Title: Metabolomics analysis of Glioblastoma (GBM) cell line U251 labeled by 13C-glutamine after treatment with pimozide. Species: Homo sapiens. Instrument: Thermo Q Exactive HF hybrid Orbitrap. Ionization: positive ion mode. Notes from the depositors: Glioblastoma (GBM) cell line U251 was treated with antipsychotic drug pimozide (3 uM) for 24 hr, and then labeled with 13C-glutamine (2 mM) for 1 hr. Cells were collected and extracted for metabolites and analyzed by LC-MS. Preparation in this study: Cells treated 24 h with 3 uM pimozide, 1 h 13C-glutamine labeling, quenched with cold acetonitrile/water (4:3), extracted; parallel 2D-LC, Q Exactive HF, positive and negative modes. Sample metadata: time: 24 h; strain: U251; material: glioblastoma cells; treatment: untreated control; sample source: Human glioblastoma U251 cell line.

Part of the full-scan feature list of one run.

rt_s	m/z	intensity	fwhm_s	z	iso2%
95	182.056	6.3e5	1	-	-
95	74.060	5.6e5	6	-	-
95	311.146	3.4e5	1	-	-
95	232.129	2.8e5	1	-	-
95	167.081	1.9e5	1	-	-
95	157.083	1.0e6	2	-	-
95	306.129	7.7e5	1	1	-
95	146.044	1.6e5	1	-	-
95	328.110	1.5e5	1	-	-
95	135.101	1.2e6	3	1	-
95	152.128	1.6e5	3	-	-
95	473.118	3.8e5	1	-	-
95	145.097	2.1e5	1	-	-
95	148.042	1.8e5	1	-	-
95	251.185	4.6e5	5	1	-
95	378.113	3.8e5	1	-	-
95	164.930	2.7e5	4	-	-
95	196.057	2.3e5	5	-	-
95	171.062	1.8e5	2	-	-
95	158.964	1.7e5	4	-	-
95	197.041	1.5e5	5	-	-
96	61.040	2.0e5	6	-	-
96	263.061	1.8e5	1	-	-
96	362.984	1.7e5	5	-	-
96	241.079	6.5e5	1	1	-
96	236.110	1.9e5	2	-	-
96	96.922	3.1e5	6	-	-
96	254.136	2.0e5	2	-	-
96	99.055	2.0e5	6	-	-
96	212.139	6.8e5	1	-	-
96	82.945	6.2e5	6	-	-
96	333.176	4.3e5	1	1	-
96	86.060	3.0e5	5	-	-
96	134.117	1.2e6	2	1	-
96	232.154	2.3e5	2	-	-
96	97.039	1.8e5	5	-	-
96	165.113	8.0e5	2	-	-
96	278.693	2.5e5	1	-	-
97	249.107	6.6e5	1	1	-
97	254.124	4.8e5	1	-	-
97	363.186	3.0e5	1	1	-
97	88.075	2.6e5	5	-	-
97	203.113	2.4e5	1	-	-
97	532.187	4.5e5	1	1	-
97	560.077	2.3e5	2	-	-
97	276.105	1.7e5	1	-	-
97	271.089	1.7e5	1	-	-
97	170.117	1.0e6	1	1	-
97	249.982	6.0e5	1	-	-
97	207.998	4.2e5	1	-	-
97	77.405	3.4e5	1	-	-
97	339.076	2.1e5	1	-	-
97	88.039	2.0e5	2	-	-
97	293.140	1.6e5	1	-	-
97	307.940	1.6e5	1	-	-
97	195.121	1.5e5	4	-	-
97	251.979	1.5e5	1	-	-
97	140.052	5.9e5	1	-	-
97	292.134	4.4e5	1	-	-
97	523.998	2.5e5	2	-	-
97	101.017	2.2e5	1	-	-
97	106.065	2.0e5	1	-	-
97	260.011	1.8e5	1	-	-
97	156.070	7.1e5	1	2	-
97	178.107	6.4e5	2	-	-
97	200.089	5.2e5	1	-	-
97	60.081	4.3e5	3	-	-
97	139.045	2.0e5	1	-	-
97	169.085	1.9e5	5	-	-
97	606.084	4.4e5	1	-	-
97	77.161	3.9e5	1	-	-
97	628.063	2.4e5	1	-	-
97	87.044	2.1e5	1	-	-
97	196.009	2.0e5	1	-	-
97	83.060	7.4e5	1	-	-
97	235.996	5.0e5	1	-	-
97	129.102	4.7e5	1	-	-
97	216.631	2.3e5	1	-	-
97	251.099	2.2e5	1	-	-
98	80.049	4.9e5	5	-	-
98	273.090	4.7e5	1	-	-
98	110.071	2.8e5	1	-	-
98	143.081	2.7e5	1	-	-
98	164.049	2.5e5	1	-	-
98	205.117	7.0e5	1	-	-
98	299.084	5.8e5	1	-	-
98	260.196	4.0e5	1	-	-
98	442.120	3.8e5	1	-	-
98	283.068	3.4e5	1	-	-
98	186.123	2.5e5	1	-	-
98	250.129	7.9e5	1	-	-
98	135.003	7.5e5	1	-	-
98	325.042	7.2e5	1	-	-
98	370.051	6.8e5	1	-	-
98	287.135	6.6e5	1	-	-
98	73.078	5.6e5	1	-	-
98	217.118	5.1e5	2	-	-
98	255.058	4.8e5	1	-	-
98	372.543	1.1e6	2	-	-
98	198.037	9.7e5	1	-	-
